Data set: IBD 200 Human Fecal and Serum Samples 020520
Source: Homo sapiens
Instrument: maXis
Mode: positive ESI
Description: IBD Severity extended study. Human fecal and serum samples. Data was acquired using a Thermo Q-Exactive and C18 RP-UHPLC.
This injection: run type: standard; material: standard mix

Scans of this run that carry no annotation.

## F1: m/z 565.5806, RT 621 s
123.0454, 17 / 282.2828, 69 / 283.2817, 20 / 299.3041, 18 / 307.1174, 11 / 309.1475, 13 / 310.3122, 58 / 311.3119, 23 / 312.3196, 14 / 327.3372, 47 / 337.1219, 11 / 391.2495, 13 / 436.2898, 11 / 507.2444, 13 / 549.3961, 11 / 562.5837, 100 / 563.3658, 35 / 563.5883, 44

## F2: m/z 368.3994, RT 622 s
73.0456, 38 / 81.0695, 48 / 83.0845, 59 / 85.1009, 42 / 88.0749, 100 / 97.0631, 42 / 97.0988, 35 / 102.0916, 88 / 109.0993, 35 / 121.1007, 33 / 195.0932, 38 / 259.1246, 31 / 293.1315, 35 / 328.1692, 34 / 341.1614, 35

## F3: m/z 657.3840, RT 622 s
181.0836, 29 / 221.0842, 40 / 223.0953, 33 / 253.1011, 43 / 409.1775, 31 / 429.1714, 41 / 569.3042, 35 / 655.3488, 100 / 655.5642, 31 / 655.8446, 50

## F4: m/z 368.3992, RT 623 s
69.0704, 19 / 74.0605, 29 / 83.0858, 46 / 88.0755, 100 / 89.0779, 23 / 97.1031, 19 / 102.0918, 80 / 107.0872, 19 / 109.0631, 20 / 111.0787, 26 / 116.1073, 49 / 121.0597, 21 / 125.0938, 21 / 130.1227, 28 / 177.1272, 20 / 197.0732, 23 / 237.1093, 22 / 268.9821, 24

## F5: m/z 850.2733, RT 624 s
223.0645, 21 / 224.0660, 7 / 281.0487, 20 / 297.0853, 11 / 299.0577, 12 / 341.0205, 10 / 355.0689, 100 / 356.0680, 37 / 357.0671, 17 / 359.0297, 10 / 371.0993, 58 / 372.1031, 19 / 373.0989, 15 / 429.0847, 37 / 430.0895, 15 / 445.1179, 20 / 446.1187, 9 / 447.1205, 7

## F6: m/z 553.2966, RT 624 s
123.0809, 7 / 207.0340, 7 / 223.0643, 8 / 312.3245, 20 / 321.1255, 8 / 323.1454, 7 / 347.1798, 7 / 355.0656, 11 / 550.2726, 9 / 550.5233, 7 / 550.5920, 100 / 550.6227, 92 / 551.2191, 7 / 551.2849, 12 / 551.3506, 8 / 551.4235, 7 / 551.5920, 74 / 551.6342, 40

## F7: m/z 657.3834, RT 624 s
222.0818, 23 / 265.1654, 23 / 486.8156, 22 / 569.3141, 37 / 575.6951, 25 / 601.4634, 26 / 655.2877, 26 / 655.3475, 100 / 655.5037, 28 / 655.5494, 37

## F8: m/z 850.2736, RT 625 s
223.0636, 22 / 281.0497, 14 / 285.0091, 7 / 297.0805, 11 / 299.0625, 20 / 341.0183, 14 / 355.0687, 100 / 356.0699, 33 / 357.0670, 22 / 359.0279, 18 / 371.1009, 51 / 372.1013, 20 / 373.0967, 13 / 429.0879, 29 / 430.0879, 14 / 431.0866, 8 / 445.1183, 18 / 446.1195, 7

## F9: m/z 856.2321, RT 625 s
223.0631, 33 / 297.0823, 16 / 341.0156, 18 / 342.0208, 16 / 355.0685, 100 / 356.0714, 89 / 357.0654, 95 / 358.0715, 28 / 359.0298, 17 / 361.0276, 22 / 371.1006, 55 / 372.1000, 31 / 373.0962, 75 / 374.0983, 36 / 430.0900, 18 / 431.0822, 39 / 446.1252, 19 / 447.1138, 37

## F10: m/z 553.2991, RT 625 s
133.0856, 4 / 197.0733, 4 / 209.0726, 6 / 237.1107, 5 / 265.1036, 4 / 265.1460, 4 / 307.1396, 4 / 312.3323, 7 / 321.0961, 4 / 355.0691, 10 / 481.2342, 4 / 550.2854, 8 / 550.5895, 100 / 551.2653, 6 / 551.3478, 10 / 551.5918, 33

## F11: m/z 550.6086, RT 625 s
123.0418, 51 / 179.0707, 45 / 223.0629, 81 / 225.0713, 59 / 251.1220, 46 / 293.0940, 63 / 298.3332, 54 / 311.1512, 54 / 323.1434, 55 / 435.2630, 74 / 548.2672, 52 / 548.3373, 87 / 548.6015, 100

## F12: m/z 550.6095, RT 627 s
123.0434, 52 / 123.0837, 65 / 133.0864, 55 / 137.0614, 53 / 177.0863, 46 / 177.1112, 65 / 191.0642, 47 / 221.0788, 47 / 235.0931, 78 / 285.0023, 50 / 296.3283, 100 / 307.1605, 61 / 312.3308, 48 / 323.1480, 43 / 377.1576, 45 / 540.9693, 55 / 548.3611, 93 / 548.6189, 49

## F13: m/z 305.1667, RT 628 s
93.0694, 36 / 95.0476, 29 / 303.1372, 100

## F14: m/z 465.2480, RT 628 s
157.0076, 34 / 175.0293, 39 / 221.1124, 42 / 225.0376, 38 / 226.0357, 37 / 277.1404, 36 / 283.0470, 49 / 291.1227, 34 / 295.1219, 38 / 303.1557, 40 / 322.1722, 32 / 322.7953, 36 / 409.2755, 42 / 419.2186, 33 / 462.2278, 36 / 463.2165, 100 / 463.2937, 43

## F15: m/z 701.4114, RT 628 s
179.1052, 47 / 223.0648, 33 / 231.9005, 27 / 298.0822, 25 / 341.0208, 39 / 355.0753, 68 / 356.0624, 40 / 359.0280, 27 / 371.0999, 40 / 430.0792, 27 / 605.3427, 25 / 613.3249, 38 / 675.0416, 27 / 699.3730, 100

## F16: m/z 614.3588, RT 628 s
123.0432, 13 / 144.0773, 16 / 146.9816, 11 / 179.0692, 10 / 193.0826, 13 / 209.0789, 15 / 308.1892, 13 / 311.1472, 18 / 558.3087, 10 / 610.3425, 15 / 611.3323, 100 / 612.3403, 17

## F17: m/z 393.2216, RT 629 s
120.0805, 12 / 123.0410, 18 / 131.0653, 9 / 140.9956, 11 / 149.0252, 19 / 170.9958, 13 / 179.0622, 10 / 213.2039, 10 / 237.1078, 11 / 369.9785, 13 / 377.3501, 19 / 391.2046, 100

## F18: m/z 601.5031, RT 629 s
124.0860, 17 / 164.9837, 47 / 177.1278, 13 / 179.0013, 100 / 180.0027, 18 / 180.9829, 17 / 194.9960, 44 / 197.0107, 27 / 198.9905, 14 / 213.0065, 34 / 214.9852, 16 / 229.0011, 18 / 263.0937, 15 / 267.0898, 18 / 281.1042, 16 / 435.2788, 14 / 598.3322, 14 / 599.5331, 20

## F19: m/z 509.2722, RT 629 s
100.0775, 20 / 123.0401, 20 / 209.0813, 17 / 254.2852, 24 / 259.1400, 17 / 281.0948, 19 / 283.2673, 28 / 327.1856, 30 / 423.2441, 18 / 447.2167, 17 / 451.2115, 19 / 506.2639, 25 / 507.2464, 100 / 507.3203, 23

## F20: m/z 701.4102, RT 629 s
144.0765, 39 / 207.0999, 39 / 209.0788, 71 / 223.0642, 65 / 237.8757, 39 / 251.1239, 59 / 285.0052, 37 / 297.0763, 39 / 300.9972, 45 / 341.0169, 58 / 355.0684, 58 / 356.0725, 84 / 429.0807, 48 / 537.5363, 35 / 569.3038, 49 / 613.3387, 69 / 698.3666, 43 / 699.3638, 100

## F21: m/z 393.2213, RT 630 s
93.0722, 12 / 101.0603, 17 / 123.0444, 15 / 137.0053, 16 / 153.0169, 11 / 157.0177, 16 / 173.0098, 12 / 186.0396, 13 / 187.0110, 12 / 315.1909, 12 / 333.1718, 13 / 335.1797, 16 / 391.2069, 100

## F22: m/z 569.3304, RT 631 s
107.9661, 18 / 117.9579, 17 / 139.0340, 15 / 223.0625, 18 / 251.1267, 35 / 258.1055, 14 / 282.2770, 22 / 283.2832, 33 / 310.3120, 16 / 311.3143, 19 / 323.1424, 15 / 328.3432, 15 / 335.1719, 18 / 355.0853, 22 / 355.1709, 16 / 481.2546, 25 / 566.3023, 23 / 567.2903, 100

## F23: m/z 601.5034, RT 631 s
124.0880, 24 / 164.9869, 40 / 179.0009, 100 / 180.0009, 41 / 180.9819, 26 / 194.9959, 72 / 196.9831, 24 / 197.0091, 40 / 198.9942, 27 / 210.9899, 53 / 213.0090, 49 / 214.9865, 31 / 229.0001, 45 / 263.0997, 33 / 267.0908, 24 / 598.3101, 24 / 598.3461, 25 / 599.3145, 37

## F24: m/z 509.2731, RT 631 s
171.0678, 38 / 191.0662, 42 / 210.0216, 41 / 215.0681, 35 / 235.0935, 49 / 235.1295, 69 / 278.1154, 36 / 291.1609, 48 / 293.1397, 43 / 447.2721, 41 / 506.3297, 40 / 507.2086, 79 / 507.2448, 89 / 507.3165, 100

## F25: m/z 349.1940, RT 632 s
109.0672, 80 / 123.0445, 77 / 124.0865, 64 / 137.0067, 65 / 171.0071, 61 / 293.1334, 100 / 301.9959, 62 / 347.1648, 65

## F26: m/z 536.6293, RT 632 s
123.0426, 13 / 137.1316, 12 / 163.1086, 12 / 238.1098, 14 / 251.1271, 18 / 256.2653, 15 / 267.0025, 12 / 281.2961, 21 / 282.2800, 100 / 283.2823, 31 / 295.1093, 15 / 299.2989, 15 / 307.1097, 33 / 355.0595, 12 / 363.1670, 24 / 419.2358, 13 / 533.5779, 44 / 534.5805, 21

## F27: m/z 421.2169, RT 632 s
123.0818, 55 / 193.0829, 100 / 219.0990, 54 / 221.1575, 45 / 235.0911, 50 / 251.0956, 60 / 289.1004, 43 / 321.1370, 60 / 349.1576, 48 / 365.1602, 49 / 375.1959, 47 / 418.2014, 55 / 418.3752, 43 / 419.1964, 100

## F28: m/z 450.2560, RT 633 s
121.1006, 27 / 221.1120, 31 / 237.1105, 21 / 251.0902, 26 / 333.1686, 25 / 391.2049, 31 / 393.2168, 30 / 424.3388, 26 / 435.3288, 29 / 447.2825, 100 / 448.2120, 25 / 448.2503, 30 / 448.2947, 27

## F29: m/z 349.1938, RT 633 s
59.0504, 22 / 95.0842, 29 / 179.0684, 28 / 235.0930, 41 / 239.9979, 30 / 293.1367, 60 / 347.1659, 100 / 347.2193, 34

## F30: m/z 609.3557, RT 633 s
109.1013, 20 / 119.9580, 19 / 137.0949, 16 / 179.1107, 17 / 197.0832, 35 / 282.2928, 17 / 293.1386, 20 / 339.0168, 16 / 351.1648, 23 / 355.0707, 20 / 391.2213, 19 / 439.2076, 27 / 451.3080, 16 / 495.2611, 47 / 525.2811, 16 / 552.3286, 24 / 607.3195, 100

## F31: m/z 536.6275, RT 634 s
95.0492, 14 / 109.1009, 14 / 123.0422, 20 / 223.0621, 14 / 254.2854, 22 / 255.2923, 14 / 267.0041, 14 / 281.2980, 34 / 282.2780, 100 / 285.3300, 13 / 336.8008, 14 / 337.1616, 16 / 355.0678, 13 / 481.2569, 24 / 533.3303, 14 / 533.3732, 17 / 533.5737, 36 / 534.5734, 45

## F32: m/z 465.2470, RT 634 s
181.0504, 35 / 181.9496, 75 / 192.0797, 37 / 194.9937, 39 / 197.0111, 42 / 205.1160, 37 / 217.1184, 40 / 223.0638, 41 / 235.1273, 34 / 299.0586, 62 / 320.1495, 46 / 405.1870, 46 / 407.2083, 62 / 462.2288, 100 / 463.2349, 43 / 463.2684, 42 / 463.3083, 62 / 463.3801, 57

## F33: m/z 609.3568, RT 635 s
81.0709, 11 / 111.0825, 14 / 133.0890, 12 / 165.1660, 10 / 251.1294, 15 / 323.0592, 14 / 336.1905, 11 / 355.0694, 18 / 397.1808, 11 / 525.2786, 15 / 526.2939, 17 / 548.2642, 15 / 605.8296, 11 / 606.3124, 11 / 606.3517, 12 / 606.4097, 14 / 606.6490, 11 / 607.3159, 100

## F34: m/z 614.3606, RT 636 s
123.0427, 9 / 123.0792, 13 / 153.0509, 10 / 155.9848, 11 / 181.0844, 20 / 237.1076, 17 / 251.0938, 12 / 283.2670, 14 / 295.1171, 10 / 297.0316, 12 / 307.1518, 10 / 323.1457, 14 / 355.0638, 17 / 445.2045, 11 / 540.2078, 10 / 611.3376, 100 / 612.3293, 15 / 612.4013, 11

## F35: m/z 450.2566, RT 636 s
133.0864, 48 / 181.0858, 50 / 209.0802, 48 / 251.1261, 40 / 279.1149, 52 / 334.2132, 45 / 367.9754, 36 / 391.1982, 37 / 391.2719, 40 / 393.2047, 81 / 435.2245, 57 / 447.1928, 33 / 447.2253, 57 / 447.2906, 100 / 447.3639, 34 / 448.2251, 93 / 448.2934, 83

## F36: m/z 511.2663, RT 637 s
209.0800, 6 / 237.1473, 6 / 253.2617, 7 / 254.2472, 28 / 256.2621, 8 / 265.0724, 6 / 267.1157, 7 / 272.2831, 5 / 281.2915, 9 / 282.2749, 32 / 283.2791, 14 / 299.3051, 9 / 310.3125, 8 / 451.2533, 7 / 508.2670, 8 / 508.5772, 16 / 509.2540, 100 / 509.5856, 9

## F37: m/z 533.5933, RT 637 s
123.0425, 13 / 178.0559, 10 / 254.2850, 24 / 282.2774, 100 / 284.3295, 16 / 285.3445, 12 / 307.1064, 28 / 363.1674, 24 / 364.1751, 10 / 531.3519, 29 / 531.3895, 34 / 531.4832, 46

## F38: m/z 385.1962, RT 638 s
89.0601, 24 / 95.0846, 23 / 97.0648, 27 / 121.0634, 35 / 123.0420, 64 / 123.0820, 29 / 124.0871, 29 / 133.0842, 19 / 163.0775, 18 / 179.0685, 24 / 197.0782, 39 / 237.1086, 23 / 327.1809, 51 / 382.4023, 100 / 383.1616, 34 / 383.2769, 57 / 383.3192, 27 / 383.4062, 39

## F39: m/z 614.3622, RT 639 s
137.0543, 13 / 145.9560, 12 / 183.1865, 12 / 210.1137, 12 / 237.1104, 13 / 267.0004, 13 / 295.1511, 30 / 307.1533, 23 / 311.1435, 23 / 358.9676, 13 / 391.2120, 18 / 582.7106, 12 / 611.2783, 16 / 611.3355, 100 / 612.2750, 15 / 612.3383, 34 / 612.4039, 14

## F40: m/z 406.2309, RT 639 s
123.0404, 77 / 124.0859, 45 / 235.0926, 53 / 237.1135, 41 / 277.1526, 58 / 294.8552, 47 / 324.1171, 48 / 335.2031, 44 / 342.1251, 44 / 347.1791, 81 / 349.1578, 83 / 361.1518, 53 / 361.3337, 41 / 382.1515, 46 / 389.1836, 56 / 391.1945, 100 / 403.2681, 45 / 404.0849, 40

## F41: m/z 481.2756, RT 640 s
156.9845, 9 / 181.0833, 15 / 233.1078, 10 / 235.1248, 9 / 241.9562, 9 / 263.1224, 9 / 410.2862, 9 / 411.2587, 9 / 435.2378, 11 / 479.2426, 100

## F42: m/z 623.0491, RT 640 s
331.9556, 9 / 351.9598, 5 / 353.9542, 8 / 393.9692, 11 / 413.9764, 8 / 415.9720, 9 / 455.9862, 11 / 475.9890, 10 / 477.9879, 36 / 478.9930, 6 / 540.0031, 100 / 541.0079, 12 / 558.0111, 43

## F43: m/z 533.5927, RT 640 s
117.9574, 45 / 123.0431, 43 / 123.0815, 43 / 165.0490, 37 / 209.0771, 39 / 282.2916, 71 / 284.3339, 36 / 307.1085, 47 / 363.1694, 100 / 383.1778, 32 / 415.2423, 34 / 493.3571, 36 / 530.7599, 31 / 531.3794, 91 / 531.4813, 93

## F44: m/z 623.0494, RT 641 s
269.9369, 8 / 353.9561, 7 / 393.9667, 19 / 413.9791, 8 / 415.9695, 11 / 455.9819, 15 / 475.9895, 11 / 477.9863, 24 / 540.0034, 100 / 541.0047, 9 / 558.0153, 30 / 621.4147, 10

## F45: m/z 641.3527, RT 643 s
89.0648, 35 / 144.0765, 40 / 184.8905, 39 / 291.1523, 33 / 311.2964, 41 / 323.0916, 30 / 335.1430, 39 / 341.1649, 31 / 355.0717, 32 / 416.0941, 39 / 527.2988, 36 / 535.0023, 30 / 639.3134, 100 / 639.4026, 34 / 639.4833, 30

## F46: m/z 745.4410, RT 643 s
89.0598, 59 / 177.1132, 84 / 188.1049, 64 / 209.7651, 44 / 237.1085, 75 / 329.1521, 47 / 525.2804, 53 / 657.3684, 90 / 685.4626, 53 / 701.3871, 47 / 703.4330, 43 / 742.3761, 56 / 742.8865, 49 / 743.3625, 100

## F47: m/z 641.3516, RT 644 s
144.0758, 36 / 164.0774, 39 / 179.9994, 36 / 211.0956, 32 / 235.0905, 38 / 277.9821, 29 / 281.1014, 35 / 283.1127, 40 / 311.2902, 41 / 354.1611, 29 / 560.8086, 37 / 638.3480, 62 / 639.3104, 100 / 639.6077, 32

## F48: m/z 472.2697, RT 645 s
137.0630, 53 / 189.0280, 53 / 237.1111, 71 / 253.1452, 51 / 295.1559, 46 / 363.1696, 69 / 395.1014, 46 / 413.1772, 59 / 422.3204, 65 / 428.2351, 75 / 469.2054, 64 / 469.2522, 100 / 469.3166, 76 / 470.3115, 79

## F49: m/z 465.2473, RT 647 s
121.0621, 33 / 131.9724, 48 / 205.0880, 28 / 207.1169, 35 / 237.1087, 63 / 279.1545, 34 / 309.1629, 65 / 319.1820, 33 / 405.2214, 56 / 462.2295, 60 / 463.2373, 100 / 463.3217, 32 / 463.3854, 40

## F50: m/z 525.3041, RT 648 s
115.9627, 8 / 121.0625, 8 / 137.0560, 10 / 139.0717, 9 / 181.0823, 14 / 223.0972, 10 / 278.1410, 8 / 279.1653, 8 / 335.1483, 8 / 507.2362, 8 / 522.2756, 9 / 522.5959, 100 / 522.8804, 8 / 523.2706, 80 / 523.5937, 37

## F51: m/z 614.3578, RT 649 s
181.0833, 11 / 192.9252, 9 / 195.1012, 12 / 214.2440, 8 / 237.1103, 11 / 474.8677, 8 / 555.2699, 8 / 611.2295, 8 / 611.3219, 100 / 612.2784, 11 / 612.3313, 26

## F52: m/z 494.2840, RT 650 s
137.0523, 23 / 153.0599, 22 / 175.1104, 23 / 177.0865, 28 / 179.0668, 27 / 193.0857, 44 / 197.0726, 30 / 251.0842, 25 / 251.1226, 24 / 265.1058, 23 / 323.1371, 27 / 391.2037, 28 / 437.1920, 27 / 437.2302, 29 / 482.1981, 25 / 491.3093, 100 / 492.2238, 66 / 492.3269, 29

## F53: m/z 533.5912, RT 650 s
123.0424, 99 / 158.9644, 38 / 177.1247, 34 / 193.0855, 55 / 205.1623, 30 / 235.1252, 34 / 249.1498, 36 / 275.1269, 29 / 277.1396, 37 / 282.2782, 100 / 282.3163, 29 / 299.2995, 39 / 363.1599, 47 / 419.2779, 35 / 473.3235, 34 / 530.7788, 63 / 531.3424, 30 / 531.3881, 83

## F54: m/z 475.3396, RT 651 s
123.0396, 39 / 235.1078, 42 / 251.0471, 83 / 307.1169, 40 / 349.1867, 62 / 387.3159, 46 / 472.2479, 56 / 473.1922, 100 / 473.2990, 60 / 473.3385, 86

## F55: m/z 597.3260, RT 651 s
139.0404, 21 / 179.0004, 100 / 180.9775, 27 / 194.9971, 39 / 197.0080, 23 / 198.9903, 31 / 209.0788, 33 / 221.1147, 26 / 223.0930, 29 / 253.1469, 22 / 281.1053, 21 / 339.2077, 25 / 349.1583, 26 / 478.5318, 23 / 594.2994, 42 / 595.2952, 50 / 595.3779, 36

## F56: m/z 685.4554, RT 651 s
137.0256, 40 / 211.0970, 48 / 265.1485, 40 / 526.3055, 39 / 598.3661, 40 / 614.3486, 47 / 648.8542, 48 / 682.6339, 45 / 683.3391, 100 / 683.4414, 61 / 683.6259, 61

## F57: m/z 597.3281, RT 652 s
123.0390, 78 / 164.9848, 38 / 165.0891, 26 / 179.0013, 79 / 179.0675, 33 / 180.9786, 45 / 181.0488, 26 / 194.9924, 37 / 195.0955, 28 / 197.0134, 38 / 228.9996, 24 / 237.1066, 29 / 277.1413, 24 / 295.1515, 35 / 349.1834, 32 / 553.2494, 25 / 594.2908, 51 / 595.3079, 100

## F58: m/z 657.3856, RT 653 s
123.0414, 42 / 144.0784, 25 / 177.1147, 25 / 235.0937, 25 / 267.1174, 22 / 279.1245, 33 / 311.1459, 25 / 569.3062, 64 / 570.3253, 34 / 626.3474, 43 / 654.3395, 31 / 654.6855, 26 / 655.2965, 44 / 655.3421, 100

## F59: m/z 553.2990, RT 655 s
95.0473, 8 / 121.0616, 14 / 189.0459, 13 / 221.1139, 10 / 251.1223, 9 / 279.1227, 10 / 309.1273, 8 / 333.1593, 12 / 473.2643, 9 / 493.1524, 9 / 516.2675, 10 / 550.2861, 16 / 550.5635, 16 / 550.6219, 100 / 551.2596, 18 / 551.3029, 13 / 551.3450, 12 / 551.6249, 49

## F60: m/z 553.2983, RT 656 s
115.9672, 15 / 123.0391, 14 / 153.0544, 13 / 193.0821, 9 / 223.0674, 9 / 225.0399, 12 / 237.1104, 12 / 247.1268, 11 / 251.1206, 9 / 293.1381, 9 / 321.0933, 12 / 357.0622, 15 / 494.2612, 10 / 550.2822, 13 / 550.6216, 100 / 551.2789, 32 / 551.3516, 20 / 551.6323, 61

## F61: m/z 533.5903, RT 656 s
197.0712, 44 / 239.0898, 44 / 282.2744, 45 / 287.1523, 39 / 297.1232, 42 / 327.1597, 39 / 349.1646, 53 / 476.3313, 39 / 495.2617, 40 / 525.2999, 41 / 530.2660, 41 / 531.3901, 100 / 531.4721, 39

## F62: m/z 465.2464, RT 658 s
80.0235, 26 / 181.0868, 37 / 193.0817, 43 / 197.0820, 29 / 223.0905, 35 / 237.1024, 33 / 239.0799, 29 / 267.1180, 31 / 289.1788, 29 / 323.1859, 27 / 381.1798, 35 / 403.1880, 27 / 419.2262, 34 / 435.2166, 39 / 451.2051, 32 / 462.2285, 51 / 463.2115, 100 / 463.3390, 27

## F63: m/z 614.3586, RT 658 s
123.0415, 14 / 177.1288, 17 / 329.1635, 20 / 351.2071, 14 / 610.3293, 21 / 611.3325, 100 / 612.3387, 77 / 612.5593, 22

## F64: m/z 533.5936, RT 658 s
117.9581, 31 / 140.9572, 31 / 209.0816, 38 / 237.1082, 32 / 282.2749, 62 / 282.3109, 60 / 307.1496, 55 / 309.1601, 49 / 447.2293, 36 / 465.2350, 41 / 530.7686, 41 / 531.2822, 58 / 531.3661, 100

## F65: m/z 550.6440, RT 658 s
113.0592, 16 / 123.0415, 30 / 173.0783, 16 / 195.0658, 16 / 237.1092, 21 / 267.1245, 20 / 295.1225, 19 / 322.3243, 17 / 334.1698, 17 / 355.0672, 16 / 464.2395, 15 / 481.2580, 100 / 483.2656, 16 / 491.2326, 17 / 547.3271, 26 / 547.4055, 25 / 547.5909, 16 / 548.2853, 31

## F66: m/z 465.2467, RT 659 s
80.9485, 41 / 165.0506, 45 / 178.9968, 45 / 209.0837, 65 / 221.1120, 41 / 223.0967, 41 / 237.1075, 72 / 293.1329, 79 / 295.1079, 41 / 351.1757, 41 / 379.1981, 41 / 403.1934, 57 / 405.2184, 52 / 407.2370, 51 / 462.2285, 93 / 463.2258, 100 / 463.2975, 91 / 463.3771, 56

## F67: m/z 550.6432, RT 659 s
80.9464, 45 / 115.9644, 39 / 161.0998, 48 / 163.0731, 50 / 223.0904, 38 / 349.1571, 42 / 481.2598, 100 / 483.2591, 48 / 507.2808, 45 / 547.3424, 51 / 548.2587, 46 / 548.3364, 51

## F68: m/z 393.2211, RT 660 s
123.0803, 11 / 137.0072, 11 / 154.0987, 10 / 206.0987, 10 / 221.1129, 11 / 237.1115, 15 / 249.1056, 13 / 263.1646, 9 / 265.1051, 11 / 268.1228, 11 / 335.1742, 18 / 335.2132, 15 / 349.1897, 11 / 391.1909, 100 / 391.2587, 18

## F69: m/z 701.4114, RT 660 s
281.1421, 37 / 312.2946, 25 / 329.1490, 41 / 341.1575, 26 / 352.1510, 25 / 353.1847, 26 / 355.0695, 36 / 481.2533, 44 / 509.5790, 27 / 570.3057, 47 / 613.3350, 27 / 659.2921, 26 / 698.8647, 28 / 699.3761, 100

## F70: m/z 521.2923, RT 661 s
124.0862, 25 / 133.0862, 25 / 177.0843, 24 / 177.1167, 22 / 197.0861, 17 / 237.1199, 26 / 267.1176, 23 / 268.2586, 18 / 295.1493, 20 / 321.2328, 20 / 479.2397, 24 / 519.2552, 100 / 519.3470, 20

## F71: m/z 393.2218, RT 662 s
123.0427, 6 / 163.0704, 9 / 191.1025, 8 / 199.9807, 7 / 208.0957, 6 / 209.0793, 8 / 277.1418, 8 / 337.1274, 9 / 379.3065, 13 / 390.2506, 10 / 391.1997, 100

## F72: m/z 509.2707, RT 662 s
193.0827, 70 / 231.0651, 52 / 323.1410, 36 / 345.1584, 48 / 349.2040, 41 / 447.2268, 44 / 451.2259, 40 / 463.2451, 56 / 477.2263, 38 / 506.2586, 71 / 506.3339, 38 / 507.1860, 41 / 507.2339, 100 / 507.3155, 78

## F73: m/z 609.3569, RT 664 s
147.0639, 14 / 158.9590, 13 / 221.0824, 15 / 239.0925, 17 / 265.0980, 13 / 266.9963, 16 / 283.2633, 12 / 287.0089, 14 / 356.0640, 11 / 363.1738, 11 / 440.2227, 10 / 525.2827, 20 / 539.2711, 10 / 577.6539, 11 / 606.3241, 17 / 606.3804, 12 / 607.3170, 100 / 607.6768, 10

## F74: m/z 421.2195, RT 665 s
80.9471, 84 / 193.0817, 50 / 223.1079, 55 / 235.1301, 73 / 237.1072, 83 / 291.1544, 96 / 355.1798, 64 / 363.1735, 52 / 365.1549, 56 / 375.1935, 55 / 419.2177, 100 / 419.2678, 52
